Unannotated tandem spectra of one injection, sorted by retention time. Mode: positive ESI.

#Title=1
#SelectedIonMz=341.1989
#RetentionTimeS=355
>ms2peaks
mz 95.0509; ab 5 / mz 105.0359; ab 100 / mz 106.0396; ab 4
mz 149.0643; ab 5 / mz 163.0783; ab 85 / mz 164.0825; ab 8
mz 197.0171; ab 6 / mz 215.0271; ab 7 / mz 285.1358; ab 9
mz 341.1995; ab 36

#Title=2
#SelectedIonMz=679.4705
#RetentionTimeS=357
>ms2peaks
mz 335.2268; ab 4 / mz 337.1099; ab 33 / mz 338.1154; ab 5
mz 363.1247; ab 7 / mz 365.1418; ab 71 / mz 366.1440; ab 18
mz 367.1555; ab 3 / mz 367.2139; ab 2 / mz 677.4542; ab 3
mz 679.4702; ab 100

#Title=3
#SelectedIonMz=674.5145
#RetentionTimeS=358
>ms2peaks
mz 117.0931; ab 15 / mz 133.0883; ab 7 / mz 149.0646; ab 8
mz 163.0784; ab 9 / mz 175.1351; ab 8 / mz 233.1761; ab 6
mz 337.1112; ab 40 / mz 363.1264; ab 19 / mz 365.1409; ab 100
mz 437.1999; ab 7

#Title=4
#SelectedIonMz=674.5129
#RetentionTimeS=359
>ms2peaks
mz 117.0940; ab 10 / mz 149.0626; ab 10 / mz 163.0788; ab 17
mz 227.1334; ab 5 / mz 337.1092; ab 54 / mz 338.1154; ab 5
mz 363.1269; ab 6 / mz 365.1413; ab 100 / mz 365.2410; ab 5
mz 366.1493; ab 5

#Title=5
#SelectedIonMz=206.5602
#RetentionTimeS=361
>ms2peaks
mz 77.0411; ab 25 / mz 95.0513; ab 20 / mz 105.0362; ab 100
mz 106.0389; ab 7 / mz 150.9860; ab 29 / mz 160.9961; ab 8
mz 169.0016; ab 14 / mz 179.0032; ab 27 / mz 197.0156; ab 79
mz 198.0194; ab 6

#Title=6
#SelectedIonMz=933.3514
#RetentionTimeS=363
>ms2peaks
mz 469.0530; ab 8 / mz 619.2319; ab 100 / mz 620.2352; ab 35
mz 621.2339; ab 11 / mz 622.2352; ab 2 / mz 637.2423; ab 12
mz 638.2463; ab 4

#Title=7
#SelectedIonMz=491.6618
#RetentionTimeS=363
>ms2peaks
mz 105.0353; ab 41 / mz 149.0620; ab 65 / mz 215.0258; ab 11
mz 285.0682; ab 9 / mz 334.1008; ab 100 / mz 335.1038; ab 12
mz 371.0851; ab 13 / mz 389.0959; ab 10 / mz 475.1120; ab 30
mz 476.1163; ab 8

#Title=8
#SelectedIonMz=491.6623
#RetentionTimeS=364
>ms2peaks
mz 105.0353; ab 45 / mz 149.0620; ab 69 / mz 215.0259; ab 12
mz 285.0683; ab 10 / mz 334.1010; ab 100 / mz 335.1042; ab 12
mz 371.0854; ab 14 / mz 389.0960; ab 10 / mz 475.1127; ab 31
mz 476.1160; ab 9

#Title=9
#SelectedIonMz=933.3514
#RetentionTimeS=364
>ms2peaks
mz 469.0523; ab 9 / mz 619.2319; ab 100 / mz 620.2349; ab 35
mz 621.2346; ab 11 / mz 622.2358; ab 3 / mz 637.2427; ab 12
mz 638.2458; ab 4

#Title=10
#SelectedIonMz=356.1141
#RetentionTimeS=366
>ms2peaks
mz 95.0508; ab 3 / mz 105.0352; ab 55 / mz 149.0621; ab 100
mz 150.0640; ab 5 / mz 179.0032; ab 4 / mz 197.0154; ab 8
mz 215.0256; ab 16 / mz 267.0575; ab 2 / mz 285.0696; ab 6
mz 311.0851; ab 6

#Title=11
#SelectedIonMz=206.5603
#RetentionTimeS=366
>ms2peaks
mz 77.0411; ab 12 / mz 95.0510; ab 24 / mz 105.0364; ab 100
mz 106.0462; ab 6 / mz 150.9879; ab 24 / mz 160.9944; ab 16
mz 168.9973; ab 15 / mz 179.0042; ab 44 / mz 197.0147; ab 72
mz 198.0197; ab 7

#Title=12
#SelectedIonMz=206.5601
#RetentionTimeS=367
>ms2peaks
mz 77.0393; ab 11 / mz 91.0557; ab 4 / mz 95.0507; ab 29
mz 105.0368; ab 100 / mz 150.9872; ab 25 / mz 160.9943; ab 21
mz 168.9967; ab 12 / mz 179.0041; ab 47 / mz 197.0151; ab 58
mz 198.0189; ab 8

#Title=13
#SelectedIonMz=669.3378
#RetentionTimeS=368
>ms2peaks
mz 149.0624; ab 4 / mz 337.1081; ab 6 / mz 353.0839; ab 7
mz 355.2210; ab 11 / mz 371.2162; ab 9 / mz 373.2317; ab 100
mz 374.2349; ab 18 / mz 391.2421; ab 31 / mz 392.2484; ab 5
mz 669.3390; ab 17

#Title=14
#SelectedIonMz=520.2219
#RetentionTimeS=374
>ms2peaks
mz 105.0342; ab 15 / mz 149.0616; ab 100 / mz 150.0646; ab 13
mz 184.0759; ab 75 / mz 185.0802; ab 4 / mz 193.0861; ab 5
mz 334.0992; ab 6 / mz 337.1314; ab 4 / mz 355.2151; ab 3
mz 373.2281; ab 6

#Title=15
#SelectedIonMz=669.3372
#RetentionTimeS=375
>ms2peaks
mz 337.1080; ab 38 / mz 338.1109; ab 7 / mz 353.2026; ab 6
mz 355.2190; ab 24 / mz 371.2165; ab 15 / mz 373.2303; ab 100
mz 374.2315; ab 18 / mz 391.2396; ab 35 / mz 392.2442; ab 8
mz 669.3383; ab 18

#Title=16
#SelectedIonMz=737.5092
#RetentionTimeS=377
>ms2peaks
mz 117.0907; ab 1 / mz 149.0616; ab 1 / mz 337.1090; ab 1
mz 365.1389; ab 1 / mz 422.1738; ab 1 / mz 674.3134; ab 1
mz 734.3271; ab 5 / mz 735.3250; ab 2 / mz 735.4301; ab 1
mz 737.5080; ab 100

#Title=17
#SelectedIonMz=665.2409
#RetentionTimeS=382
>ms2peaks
mz 337.1073; ab 50 / mz 338.1107; ab 11 / mz 351.1233; ab 100
mz 352.1262; ab 22 / mz 353.1292; ab 3

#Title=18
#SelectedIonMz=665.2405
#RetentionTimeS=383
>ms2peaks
mz 337.1073; ab 77 / mz 338.1106; ab 15 / mz 351.1231; ab 100
mz 352.1268; ab 22 / mz 353.1294; ab 3 / mz 371.2152; ab 2

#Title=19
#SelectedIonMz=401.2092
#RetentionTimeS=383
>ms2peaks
mz 105.0349; ab 39 / mz 149.0613; ab 60 / mz 163.0803; ab 9
mz 197.0142; ab 14 / mz 215.0256; ab 23 / mz 271.0689; ab 9
mz 289.0856; ab 9 / mz 345.1486; ab 33 / mz 399.3097; ab 12
mz 401.2093; ab 100

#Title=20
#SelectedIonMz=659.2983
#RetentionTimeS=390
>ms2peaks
mz 289.1201; ab 6 / mz 337.1065; ab 11 / mz 338.1105; ab 3
mz 345.1821; ab 100 / mz 346.1849; ab 19

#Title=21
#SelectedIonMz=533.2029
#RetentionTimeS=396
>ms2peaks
mz 105.0343; ab 91 / mz 163.0764; ab 75 / mz 197.0134; ab 8
mz 215.0235; ab 11 / mz 362.1295; ab 84 / mz 363.1321; ab 12
mz 399.1130; ab 10 / mz 503.1398; ab 100 / mz 504.1436; ab 32
mz 521.1494; ab 14

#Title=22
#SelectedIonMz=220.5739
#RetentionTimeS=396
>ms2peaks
mz 77.0402; ab 19 / mz 95.0500; ab 28 / mz 105.0353; ab 100
mz 106.0385; ab 12 / mz 150.9841; ab 61 / mz 160.9913; ab 20
mz 168.9961; ab 31 / mz 179.0026; ab 36 / mz 197.0136; ab 61
mz 215.0235; ab 98

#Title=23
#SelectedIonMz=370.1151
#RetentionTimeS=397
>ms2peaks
mz 95.0501; ab 7 / mz 105.0342; ab 100 / mz 106.0384; ab 7
mz 150.9845; ab 7 / mz 163.0764; ab 44 / mz 168.9943; ab 5
mz 209.0267; ab 11 / mz 212.9845; ab 5 / mz 253.0169; ab 17
mz 357.0432; ab 5

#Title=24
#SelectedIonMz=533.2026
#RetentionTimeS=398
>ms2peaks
mz 105.0343; ab 100 / mz 106.0375; ab 8 / mz 163.0762; ab 70
mz 197.0132; ab 9 / mz 215.0226; ab 14 / mz 362.1289; ab 59
mz 399.1129; ab 10 / mz 503.1392; ab 86 / mz 504.1425; ab 28
mz 521.1491; ab 11

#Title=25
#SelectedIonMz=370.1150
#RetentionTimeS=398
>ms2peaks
mz 95.0507; ab 4 / mz 105.0338; ab 100 / mz 106.0374; ab 11
mz 148.9906; ab 5 / mz 150.9860; ab 7 / mz 163.0764; ab 40
mz 164.0779; ab 5 / mz 209.0264; ab 10 / mz 212.9851; ab 8
mz 253.0160; ab 20

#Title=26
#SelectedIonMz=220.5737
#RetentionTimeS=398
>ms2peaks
mz 77.0396; ab 21 / mz 95.0499; ab 17 / mz 105.0344; ab 86
mz 150.9844; ab 51 / mz 160.9931; ab 12 / mz 168.9958; ab 20
mz 179.0033; ab 31 / mz 197.0127; ab 57 / mz 215.0235; ab 100
mz 216.0271; ab 11

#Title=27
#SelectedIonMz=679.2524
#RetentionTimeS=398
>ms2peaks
mz 337.1059; ab 100 / mz 338.1094; ab 20 / mz 339.1122; ab 2
mz 365.1372; ab 61 / mz 366.1408; ab 14

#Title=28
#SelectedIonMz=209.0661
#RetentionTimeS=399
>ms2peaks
mz 77.0405; ab 7 / mz 84.9614; ab 5 / mz 95.0494; ab 9
mz 105.0345; ab 100 / mz 149.0609; ab 40 / mz 160.9938; ab 4
mz 179.0031; ab 7 / mz 197.0141; ab 12

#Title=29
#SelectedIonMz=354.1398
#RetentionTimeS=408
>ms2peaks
mz 77.0399; ab 4 / mz 95.0523; ab 5 / mz 105.0342; ab 100
mz 106.0383; ab 9 / mz 145.0674; ab 5 / mz 149.0603; ab 14
mz 163.0757; ab 48 / mz 181.0321; ab 4 / mz 199.0420; ab 7
mz 303.0720; ab 4

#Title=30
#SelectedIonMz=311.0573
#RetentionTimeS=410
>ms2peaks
mz 95.0868; ab 5 / mz 105.0339; ab 52 / mz 149.0600; ab 100
mz 150.9829; ab 12 / mz 168.9947; ab 8 / mz 178.9987; ab 6
mz 209.0281; ab 4 / mz 212.9861; ab 6 / mz 215.0206; ab 10
mz 253.0163; ab 5

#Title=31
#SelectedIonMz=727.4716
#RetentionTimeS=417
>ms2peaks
mz 89.0626; ab 45 / mz 121.0683; ab 26 / mz 133.0900; ab 100
mz 144.0816; ab 26 / mz 177.1169; ab 52 / mz 247.2122; ab 64
mz 291.2402; ab 46 / mz 724.4446; ab 64 / mz 724.9494; ab 53
mz 725.4517; ab 29

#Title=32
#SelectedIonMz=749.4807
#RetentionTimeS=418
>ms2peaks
mz 89.0627; ab 49 / mz 133.0899; ab 100 / mz 144.0815; ab 31
mz 177.1171; ab 55 / mz 247.2120; ab 61 / mz 291.2399; ab 51
mz 451.2408; ab 29 / mz 746.4590; ab 67 / mz 746.9643; ab 58
mz 747.4691; ab 35

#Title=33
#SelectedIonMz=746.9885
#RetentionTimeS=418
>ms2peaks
mz 89.0626; ab 53 / mz 121.0683; ab 21 / mz 133.0899; ab 100
mz 144.0813; ab 26 / mz 165.0958; ab 18 / mz 166.0952; ab 23
mz 177.1169; ab 52 / mz 247.2124; ab 63 / mz 291.2398; ab 57
mz 451.2412; ab 20

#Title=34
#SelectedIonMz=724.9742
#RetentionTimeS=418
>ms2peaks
mz 89.0625; ab 50 / mz 121.0678; ab 26 / mz 133.0896; ab 100
mz 144.0816; ab 25 / mz 165.0956; ab 23 / mz 166.0954; ab 22
mz 177.1171; ab 52 / mz 247.2124; ab 67 / mz 291.2397; ab 52
mz 451.2406; ab 20

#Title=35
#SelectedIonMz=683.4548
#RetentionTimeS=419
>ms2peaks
mz 89.0640; ab 57 / mz 121.0700; ab 34 / mz 133.0916; ab 100
mz 177.1198; ab 46 / mz 247.2162; ab 63 / mz 291.2440; ab 44
mz 451.2473; ab 23 / mz 680.4272; ab 82 / mz 680.9296; ab 64
mz 681.4326; ab 32

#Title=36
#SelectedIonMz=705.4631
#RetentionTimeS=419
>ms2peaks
mz 89.0640; ab 50 / mz 121.0700; ab 30 / mz 133.0917; ab 100
mz 177.1194; ab 49 / mz 247.2158; ab 58 / mz 291.2436; ab 40
mz 365.1504; ab 62 / mz 702.4412; ab 94 / mz 702.9437; ab 71
mz 703.4453; ab 33

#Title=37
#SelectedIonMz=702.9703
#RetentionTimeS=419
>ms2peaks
mz 89.0639; ab 57 / mz 121.0702; ab 28 / mz 133.0917; ab 100
mz 144.0830; ab 24 / mz 166.0979; ab 25 / mz 177.1197; ab 49
mz 247.2159; ab 66 / mz 291.2438; ab 51 / mz 365.1499; ab 27
mz 451.2473; ab 23

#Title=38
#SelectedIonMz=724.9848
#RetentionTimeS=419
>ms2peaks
mz 89.0640; ab 52 / mz 121.0695; ab 25 / mz 133.0916; ab 100
mz 144.0835; ab 30 / mz 166.0972; ab 24 / mz 177.1196; ab 55
mz 247.2157; ab 66 / mz 291.2430; ab 47 / mz 407.2202; ab 22
mz 451.2482; ab 21

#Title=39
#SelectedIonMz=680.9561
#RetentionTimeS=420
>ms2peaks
mz 89.0639; ab 54 / mz 121.0697; ab 36 / mz 133.0915; ab 100
mz 144.0833; ab 26 / mz 177.1195; ab 48 / mz 247.2157; ab 69
mz 291.2433; ab 49 / mz 337.1182; ab 28 / mz 365.1505; ab 65
mz 451.2467; ab 24

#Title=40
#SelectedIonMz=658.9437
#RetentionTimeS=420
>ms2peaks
mz 89.0642; ab 66 / mz 121.0703; ab 36 / mz 133.0920; ab 100
mz 144.0837; ab 30 / mz 165.0979; ab 23 / mz 177.1199; ab 51
mz 247.2159; ab 75 / mz 291.2442; ab 53 / mz 407.2216; ab 23
mz 451.2486; ab 27

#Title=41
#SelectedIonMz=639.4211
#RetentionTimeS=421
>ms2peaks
mz 89.0641; ab 32 / mz 121.0704; ab 25 / mz 133.0919; ab 63
mz 144.0838; ab 18 / mz 177.1203; ab 31 / mz 247.2161; ab 40
mz 291.2445; ab 25 / mz 636.4012; ab 100 / mz 636.9020; ab 63
mz 637.4038; ab 31

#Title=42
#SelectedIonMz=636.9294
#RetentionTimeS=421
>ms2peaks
mz 89.0640; ab 63 / mz 121.0704; ab 43 / mz 133.0920; ab 100
mz 144.0840; ab 31 / mz 166.0980; ab 25 / mz 177.1198; ab 51
mz 247.2163; ab 79 / mz 291.2437; ab 47 / mz 407.2210; ab 23
mz 451.2493; ab 29

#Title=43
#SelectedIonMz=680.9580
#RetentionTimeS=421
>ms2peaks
mz 89.0639; ab 36 / mz 121.0702; ab 20 / mz 133.0921; ab 68
mz 166.0978; ab 19 / mz 177.1199; ab 34 / mz 247.2155; ab 37
mz 291.2446; ab 27 / mz 337.1195; ab 51 / mz 365.1517; ab 100
mz 366.1551; ab 25

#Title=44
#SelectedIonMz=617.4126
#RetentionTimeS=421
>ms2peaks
mz 89.0641; ab 38 / mz 121.0703; ab 26 / mz 133.0921; ab 58
mz 177.1201; ab 28 / mz 247.2162; ab 42 / mz 291.2440; ab 26
mz 407.2207; ab 17 / mz 614.3873; ab 100 / mz 614.8880; ab 63
mz 615.3893; ab 30

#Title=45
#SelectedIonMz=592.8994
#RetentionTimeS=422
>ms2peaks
mz 89.0637; ab 75 / mz 121.0697; ab 55 / mz 133.0914; ab 100
mz 144.0831; ab 28 / mz 177.1194; ab 51 / mz 247.2156; ab 76
mz 291.2435; ab 46 / mz 407.2199; ab 30 / mz 451.2468; ab 32
mz 495.2744; ab 24

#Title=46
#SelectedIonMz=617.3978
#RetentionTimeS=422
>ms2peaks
mz 89.0633; ab 7 / mz 121.0702; ab 6 / mz 133.0911; ab 11
mz 177.1199; ab 5 / mz 247.2153; ab 8 / mz 291.2424; ab 4
mz 614.3840; ab 20 / mz 614.8874; ab 11 / mz 615.3880; ab 6
mz 617.3939; ab 100

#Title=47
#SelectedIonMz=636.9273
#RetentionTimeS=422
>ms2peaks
mz 89.0642; ab 59 / mz 121.0700; ab 50 / mz 133.0915; ab 100
mz 144.0837; ab 28 / mz 166.0977; ab 24 / mz 177.1195; ab 56
mz 247.2160; ab 70 / mz 291.2423; ab 49 / mz 407.2189; ab 27
mz 451.2464; ab 30

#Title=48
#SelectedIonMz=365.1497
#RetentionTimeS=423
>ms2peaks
mz 105.0373; ab 14 / mz 243.1074; ab 4 / mz 365.1501; ab 100

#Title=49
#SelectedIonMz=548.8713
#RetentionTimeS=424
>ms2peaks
mz 89.0635; ab 92 / mz 121.0697; ab 91 / mz 133.0914; ab 100
mz 149.0652; ab 69 / mz 163.0817; ab 63 / mz 177.1195; ab 80
mz 247.2144; ab 77 / mz 291.2410; ab 48 / mz 337.1178; ab 80
mz 451.2467; ab 52

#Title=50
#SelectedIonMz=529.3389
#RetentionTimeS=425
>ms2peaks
mz 89.0627; ab 8 / mz 121.0697; ab 7 / mz 133.0912; ab 9
mz 177.1205; ab 4 / mz 247.2148; ab 7 / mz 407.2201; ab 4
mz 526.3283; ab 22 / mz 526.8299; ab 17 / mz 527.3287; ab 8
mz 529.3364; ab 100

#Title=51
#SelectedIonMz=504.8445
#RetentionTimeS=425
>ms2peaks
mz 89.0633; ab 63 / mz 121.0692; ab 77 / mz 133.0916; ab 100
mz 147.0880; ab 31 / mz 149.0647; ab 41 / mz 177.1189; ab 49
mz 247.2152; ab 89 / mz 407.2212; ab 38 / mz 451.2479; ab 44
mz 502.3611; ab 48

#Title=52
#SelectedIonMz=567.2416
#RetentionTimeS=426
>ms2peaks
mz 89.0635; ab 14 / mz 121.0703; ab 11 / mz 133.0910; ab 20
mz 177.1199; ab 12 / mz 247.2162; ab 7 / mz 347.1235; ab 23
mz 407.2162; ab 7 / mz 445.1996; ab 14 / mz 565.3510; ab 8
mz 567.2411; ab 100

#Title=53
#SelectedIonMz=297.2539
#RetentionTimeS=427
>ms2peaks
mz 81.0741; ab 19 / mz 93.0740; ab 16 / mz 95.0890; ab 39
mz 109.1055; ab 22 / mz 121.1063; ab 11 / mz 135.1221; ab 15
mz 153.1346; ab 24 / mz 169.1658; ab 33 / mz 183.1455; ab 100
mz 251.2467; ab 18

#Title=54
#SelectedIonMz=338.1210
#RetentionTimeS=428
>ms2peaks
mz 105.0378; ab 92 / mz 149.0651; ab 27 / mz 163.0828; ab 67
mz 191.0189; ab 24 / mz 197.0198; ab 34 / mz 215.0285; ab 47
mz 255.1032; ab 41 / mz 273.1130; ab 76 / mz 285.0770; ab 27
mz 338.1234; ab 100

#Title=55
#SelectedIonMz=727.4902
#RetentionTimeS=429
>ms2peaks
mz 89.0639; ab 4 / mz 121.0693; ab 2 / mz 133.0916; ab 8
mz 144.0843; ab 3 / mz 166.0977; ab 3 / mz 177.1213; ab 5
mz 261.2312; ab 3 / mz 305.2614; ab 2 / mz 435.1015; ab 2
mz 727.4891; ab 100

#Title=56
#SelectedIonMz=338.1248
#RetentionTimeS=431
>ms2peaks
mz 105.0398; ab 73 / mz 147.0466; ab 22 / mz 189.0542; ab 32
mz 233.0822; ab 25 / mz 249.1265; ab 28 / mz 251.0974; ab 38
mz 277.1075; ab 35 / mz 321.1396; ab 22 / mz 338.1219; ab 100

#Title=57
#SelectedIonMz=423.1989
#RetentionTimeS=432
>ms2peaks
mz 163.0594; ab 2 / mz 163.0835; ab 3 / mz 181.0011; ab 3
mz 301.1555; ab 34 / mz 302.1600; ab 5 / mz 353.2200; ab 3
mz 371.2309; ab 6 / mz 420.3015; ab 39 / mz 421.3050; ab 9
mz 423.1986; ab 100

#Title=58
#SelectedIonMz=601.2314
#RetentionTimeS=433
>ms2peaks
mz 133.0924; ab 3 / mz 233.0894; ab 24 / mz 234.0932; ab 3
mz 261.1233; ab 2 / mz 365.1535; ab 4 / mz 381.1121; ab 27
mz 382.1157; ab 5 / mz 479.1893; ab 9 / mz 480.1905; ab 3
mz 601.2315; ab 100

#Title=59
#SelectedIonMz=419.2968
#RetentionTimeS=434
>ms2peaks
mz 85.1052; ab 3 / mz 133.0927; ab 8 / mz 141.0259; ab 3
mz 151.0100; ab 3 / mz 163.0835; ab 5 / mz 169.0189; ab 6
mz 187.0321; ab 3 / mz 215.0347; ab 3 / mz 353.2210; ab 3
mz 419.2971; ab 100

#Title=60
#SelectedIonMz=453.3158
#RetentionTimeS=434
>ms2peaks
mz 85.1063; ab 7 / mz 89.0647; ab 11 / mz 133.0930; ab 16
mz 177.1218; ab 5 / mz 207.0636; ab 6 / mz 251.0923; ab 10
mz 450.3056; ab 63 / mz 450.8070; ab 47 / mz 451.3099; ab 15
mz 453.3160; ab 100

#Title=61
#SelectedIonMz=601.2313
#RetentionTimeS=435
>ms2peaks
mz 89.0637; ab 2 / mz 133.0920; ab 4 / mz 233.0896; ab 20
mz 234.0937; ab 3 / mz 365.1526; ab 3 / mz 381.1121; ab 22
mz 382.1155; ab 5 / mz 479.1890; ab 17 / mz 480.1920; ab 5
mz 601.2321; ab 100

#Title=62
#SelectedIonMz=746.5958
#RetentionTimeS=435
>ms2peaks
mz 85.1056; ab 12 / mz 89.0647; ab 40 / mz 133.0923; ab 100
mz 134.0959; ab 8 / mz 177.1209; ab 61 / mz 221.1489; ab 15
mz 315.3036; ab 8 / mz 729.5668; ab 27 / mz 730.5750; ab 10
mz 746.5958; ab 66

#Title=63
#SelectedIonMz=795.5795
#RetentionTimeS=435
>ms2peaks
mz 89.0651; ab 1 / mz 133.0923; ab 1 / mz 177.1201; ab 1
mz 792.6338; ab 1 / mz 793.5223; ab 1 / mz 793.5659; ab 1
mz 795.5796; ab 100

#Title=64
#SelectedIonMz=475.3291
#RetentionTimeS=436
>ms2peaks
mz 89.0650; ab 6 / mz 133.0934; ab 8 / mz 144.0829; ab 3
mz 177.1192; ab 6 / mz 207.0624; ab 4 / mz 450.3137; ab 3
mz 472.3203; ab 27 / mz 472.8211; ab 19 / mz 473.3671; ab 100
mz 475.3275; ab 75

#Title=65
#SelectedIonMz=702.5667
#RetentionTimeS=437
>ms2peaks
mz 85.1058; ab 11 / mz 89.0640; ab 48 / mz 117.0964; ab 10
mz 133.0922; ab 100 / mz 177.1206; ab 56 / mz 221.1492; ab 15
mz 365.1520; ab 16 / mz 685.5392; ab 25 / mz 686.5413; ab 11
mz 702.5674; ab 39

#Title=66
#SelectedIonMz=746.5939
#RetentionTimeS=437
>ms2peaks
mz 85.1063; ab 12 / mz 89.0642; ab 46 / mz 113.1373; ab 10
mz 133.0920; ab 100 / mz 177.1207; ab 55 / mz 221.1479; ab 16
mz 315.3044; ab 10 / mz 729.5692; ab 27 / mz 730.5710; ab 14
mz 746.5941; ab 64

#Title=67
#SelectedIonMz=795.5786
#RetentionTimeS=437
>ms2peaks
mz 133.0915; ab 1 / mz 177.1201; ab 1 / mz 792.6266; ab 1
mz 793.5676; ab 1 / mz 795.5790; ab 100

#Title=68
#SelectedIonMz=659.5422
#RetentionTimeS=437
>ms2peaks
mz 85.1063; ab 10 / mz 89.0646; ab 43 / mz 133.0923; ab 100
mz 154.0936; ab 13 / mz 177.1202; ab 53 / mz 221.1494; ab 13
mz 459.2988; ab 12 / mz 641.5126; ab 31 / mz 642.5198; ab 11
mz 659.5448; ab 11

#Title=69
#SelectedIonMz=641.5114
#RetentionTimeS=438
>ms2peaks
mz 71.0900; ab 9 / mz 85.1057; ab 15 / mz 89.0647; ab 58
mz 133.0922; ab 100 / mz 134.0956; ab 7 / mz 177.1209; ab 44
mz 221.1496; ab 9 / mz 337.1251; ab 5 / mz 639.4316; ab 48
mz 639.9124; ab 6

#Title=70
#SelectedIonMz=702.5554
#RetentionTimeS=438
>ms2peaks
mz 85.1042; ab 10 / mz 89.0626; ab 46 / mz 133.0900; ab 100
mz 177.1178; ab 52 / mz 221.1463; ab 16 / mz 365.1468; ab 11
mz 503.3190; ab 8 / mz 685.5291; ab 26 / mz 686.5305; ab 9
mz 702.5551; ab 40

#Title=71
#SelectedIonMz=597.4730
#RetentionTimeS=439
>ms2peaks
mz 85.1042; ab 15 / mz 89.0630; ab 60 / mz 117.0955; ab 8
mz 133.0901; ab 100 / mz 134.0928; ab 6 / mz 177.1182; ab 37
mz 221.1450; ab 8 / mz 407.0706; ab 16 / mz 415.2680; ab 6
mz 595.3979; ab 40

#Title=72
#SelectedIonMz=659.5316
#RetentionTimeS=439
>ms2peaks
mz 85.1042; ab 12 / mz 89.0629; ab 48 / mz 133.0899; ab 100
mz 177.1180; ab 49 / mz 221.1453; ab 11 / mz 315.2979; ab 8
mz 459.2939; ab 13 / mz 641.5018; ab 27 / mz 642.5038; ab 10
mz 659.5338; ab 12

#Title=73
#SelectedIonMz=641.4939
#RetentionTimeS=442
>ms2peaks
mz 85.1030; ab 12 / mz 87.0464; ab 8 / mz 89.0622; ab 59
mz 113.1364; ab 6 / mz 133.0885; ab 100 / mz 134.0917; ab 10
mz 177.1157; ab 47 / mz 183.2138; ab 9 / mz 221.1426; ab 11
mz 639.4089; ab 13

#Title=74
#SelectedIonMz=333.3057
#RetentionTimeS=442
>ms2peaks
mz 71.0873; ab 6 / mz 85.1014; ab 4 / mz 89.0623; ab 11
mz 105.0360; ab 52 / mz 149.0627; ab 100 / mz 150.0682; ab 10
mz 151.0997; ab 4 / mz 197.0180; ab 5 / mz 215.0263; ab 12
mz 285.0721; ab 4

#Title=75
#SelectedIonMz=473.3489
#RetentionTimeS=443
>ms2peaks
mz 85.1026; ab 1 / mz 89.0622; ab 3 / mz 133.0886; ab 2
mz 177.1132; ab 1 / mz 251.0836; ab 1 / mz 277.0987; ab 1
mz 318.2108; ab 1 / mz 333.1962; ab 1 / mz 450.2910; ab 1
mz 473.3524; ab 100

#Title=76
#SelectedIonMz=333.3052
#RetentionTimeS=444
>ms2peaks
mz 89.0609; ab 25 / mz 105.0359; ab 38 / mz 106.0389; ab 4
mz 133.0879; ab 6 / mz 149.0628; ab 100 / mz 150.0667; ab 15
mz 151.1001; ab 6 / mz 179.0058; ab 5 / mz 197.0164; ab 5
mz 215.0239; ab 14

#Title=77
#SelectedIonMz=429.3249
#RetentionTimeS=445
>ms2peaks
mz 89.0621; ab 2 / mz 133.0889; ab 2 / mz 207.0581; ab 1
mz 233.0728; ab 1 / mz 251.0856; ab 3 / mz 274.1846; ab 2
mz 277.1010; ab 2 / mz 321.1256; ab 1 / mz 406.2672; ab 2
mz 429.3250; ab 100

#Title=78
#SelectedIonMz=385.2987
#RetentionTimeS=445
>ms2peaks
mz 161.0691; ab 4 / mz 181.0412; ab 3 / mz 207.0577; ab 6
mz 233.0753; ab 4 / mz 251.0819; ab 8 / mz 277.0997; ab 6
mz 321.1263; ab 3 / mz 362.2393; ab 7 / mz 365.1555; ab 2
mz 385.2995; ab 100

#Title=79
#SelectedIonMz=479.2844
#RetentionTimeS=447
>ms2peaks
mz 89.0618; ab 8 / mz 133.0887; ab 9 / mz 137.0026; ab 42
mz 191.0137; ab 18 / mz 200.9983; ab 10 / mz 219.0091; ab 100
mz 220.0123; ab 8 / mz 237.0188; ab 8 / mz 293.0825; ab 8
mz 349.1467; ab 8

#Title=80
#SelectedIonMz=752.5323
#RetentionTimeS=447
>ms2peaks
mz 751.5291; ab 100 / mz 752.5331; ab 39

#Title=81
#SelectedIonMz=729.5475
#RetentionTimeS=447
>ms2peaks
mz 85.1034; ab 13 / mz 87.0473; ab 12 / mz 89.0615; ab 62
mz 117.0939; ab 10 / mz 127.1514; ab 12 / mz 133.0884; ab 100
mz 177.1151; ab 54 / mz 183.2148; ab 21 / mz 221.1429; ab 9
mz 695.4063; ab 13

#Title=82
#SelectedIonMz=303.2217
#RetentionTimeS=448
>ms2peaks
mz 71.0153; ab 16 / mz 89.0254; ab 100 / mz 90.0297; ab 2
mz 99.0099; ab 5 / mz 117.0206; ab 3 / mz 145.0896; ab 19
mz 205.0189; ab 3

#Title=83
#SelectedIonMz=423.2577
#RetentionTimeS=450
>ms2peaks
mz 134.9867; ab 10 / mz 152.9977; ab 44 / mz 162.9822; ab 33
mz 180.9930; ab 100 / mz 181.9966; ab 4 / mz 199.0038; ab 17
mz 237.0568; ab 5

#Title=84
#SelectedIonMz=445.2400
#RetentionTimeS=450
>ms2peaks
mz 177.0323; ab 3 / mz 179.0712; ab 11 / mz 259.0389; ab 9
mz 315.1021; ab 12 / mz 333.1132; ab 7 / mz 371.1658; ab 3
mz 389.1765; ab 16 / mz 390.1803; ab 3 / mz 443.3415; ab 100
mz 445.2397; ab 37

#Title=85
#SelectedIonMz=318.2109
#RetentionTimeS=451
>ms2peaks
mz 105.0359; ab 25 / mz 149.0623; ab 67 / mz 150.0656; ab 57
mz 161.0675; ab 23 / mz 183.0815; ab 21 / mz 207.0588; ab 42
mz 233.0735; ab 32 / mz 251.0843; ab 56 / mz 277.1006; ab 31
mz 318.2114; ab 100

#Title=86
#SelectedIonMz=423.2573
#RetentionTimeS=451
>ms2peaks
mz 134.9868; ab 12 / mz 152.9977; ab 49 / mz 162.9822; ab 36
mz 180.9930; ab 100 / mz 181.9964; ab 5 / mz 199.0038; ab 16
mz 237.0567; ab 4

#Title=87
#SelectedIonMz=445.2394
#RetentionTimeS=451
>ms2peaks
mz 179.0715; ab 7 / mz 259.0394; ab 5 / mz 315.1023; ab 7
mz 333.1127; ab 4 / mz 389.1763; ab 9 / mz 443.3415; ab 100
mz 445.2396; ab 18

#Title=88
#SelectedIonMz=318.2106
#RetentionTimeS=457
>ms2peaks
mz 105.0352; ab 38 / mz 149.0623; ab 79 / mz 150.0659; ab 83
mz 161.0680; ab 23 / mz 183.0800; ab 24 / mz 207.0560; ab 38
mz 233.0742; ab 21 / mz 251.0834; ab 43 / mz 277.1005; ab 31
mz 318.2097; ab 100

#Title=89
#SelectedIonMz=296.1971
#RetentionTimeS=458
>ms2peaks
mz 161.0681; ab 16 / mz 163.0293; ab 23 / mz 183.0815; ab 28
mz 189.0468; ab 21 / mz 205.0928; ab 29 / mz 207.0561; ab 44
mz 233.0735; ab 28 / mz 251.0847; ab 43 / mz 277.0979; ab 33
mz 296.1965; ab 100

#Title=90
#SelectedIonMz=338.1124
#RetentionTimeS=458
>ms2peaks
mz 105.0349; ab 61 / mz 149.0629; ab 23 / mz 163.0784; ab 26
mz 215.0240; ab 36 / mz 233.0706; ab 46 / mz 251.0819; ab 28
mz 321.1260; ab 36 / mz 338.1128; ab 100

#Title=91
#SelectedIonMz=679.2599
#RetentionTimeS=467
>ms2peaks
mz 337.1086; ab 46 / mz 338.1129; ab 13 / mz 365.1404; ab 100
mz 366.1438; ab 22 / mz 367.1478; ab 3 / mz 677.4889; ab 62

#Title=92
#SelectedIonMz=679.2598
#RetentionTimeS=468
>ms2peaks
mz 337.1081; ab 47 / mz 338.1126; ab 10 / mz 365.1403; ab 96
mz 366.1439; ab 23 / mz 367.1432; ab 3 / mz 677.4885; ab 100

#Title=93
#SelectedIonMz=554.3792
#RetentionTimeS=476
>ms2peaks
mz 117.0904; ab 2 / mz 133.0856; ab 2 / mz 175.1356; ab 2
mz 389.2620; ab 2 / mz 505.3394; ab 2 / mz 551.3632; ab 5
mz 551.6372; ab 2 / mz 551.8712; ab 2 / mz 552.3775; ab 2
mz 554.3785; ab 100

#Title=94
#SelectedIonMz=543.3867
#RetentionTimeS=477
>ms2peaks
mz 89.0610; ab 17 / mz 117.0917; ab 45 / mz 133.0873; ab 21
mz 175.1360; ab 16 / mz 313.1959; ab 17 / mz 337.1078; ab 100
mz 389.2538; ab 24 / mz 447.2948; ab 23 / mz 505.3409; ab 16
mz 541.3718; ab 18

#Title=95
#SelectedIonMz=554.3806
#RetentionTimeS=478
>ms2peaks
mz 117.0908; ab 2 / mz 133.0893; ab 4 / mz 149.0598; ab 2
mz 177.1160; ab 2 / mz 331.2130; ab 2 / mz 389.2535; ab 3
mz 447.2987; ab 3 / mz 551.3230; ab 2 / mz 551.3741; ab 6
mz 554.3780; ab 100

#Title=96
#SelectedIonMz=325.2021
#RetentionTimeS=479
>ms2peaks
mz 186.2235; ab 100 / mz 207.0587; ab 15 / mz 215.0250; ab 28
mz 323.1795; ab 12 / mz 325.2006; ab 53

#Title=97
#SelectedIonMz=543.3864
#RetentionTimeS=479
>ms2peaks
mz 89.0611; ab 51 / mz 117.0927; ab 16 / mz 133.0865; ab 47
mz 233.0778; ab 13 / mz 313.2060; ab 11 / mz 337.1078; ab 100
mz 447.2987; ab 16 / mz 505.3426; ab 11 / mz 541.3579; ab 15
mz 543.3917; ab 10

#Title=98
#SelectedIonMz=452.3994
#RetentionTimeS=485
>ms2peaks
mz 89.0611; ab 25 / mz 105.0342; ab 16 / mz 123.1160; ab 16
mz 133.0870; ab 44 / mz 149.0625; ab 40 / mz 239.1551; ab 19
mz 421.3508; ab 16 / mz 437.3486; ab 100 / mz 438.3520; ab 21
mz 449.3080; ab 53

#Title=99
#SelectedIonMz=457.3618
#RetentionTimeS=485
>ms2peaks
mz 149.0627; ab 6 / mz 193.1624; ab 5 / mz 421.3510; ab 45
mz 422.3520; ab 17 / mz 437.3453; ab 16 / mz 438.3477; ab 6
mz 439.3607; ab 12 / mz 440.3642; ab 5 / mz 455.3556; ab 100
mz 457.3554; ab 96

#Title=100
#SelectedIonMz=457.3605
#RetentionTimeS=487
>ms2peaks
mz 105.0361; ab 2 / mz 133.1024; ab 2 / mz 149.0607; ab 8
mz 403.3377; ab 3 / mz 421.3488; ab 6 / mz 422.3480; ab 2
mz 437.3429; ab 2 / mz 439.3612; ab 2 / mz 455.3554; ab 10
mz 457.3545; ab 100

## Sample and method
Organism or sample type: Homo sapiens
Acquired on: maXis
Study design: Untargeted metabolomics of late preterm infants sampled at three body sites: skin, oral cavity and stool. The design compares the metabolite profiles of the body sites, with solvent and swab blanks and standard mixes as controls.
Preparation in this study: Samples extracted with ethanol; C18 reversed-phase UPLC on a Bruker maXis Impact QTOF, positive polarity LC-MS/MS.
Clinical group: healthy late preterm infant
Method: C18 RP-UPLC maXis Impact positive mode
Material: oral cavity swab
Repository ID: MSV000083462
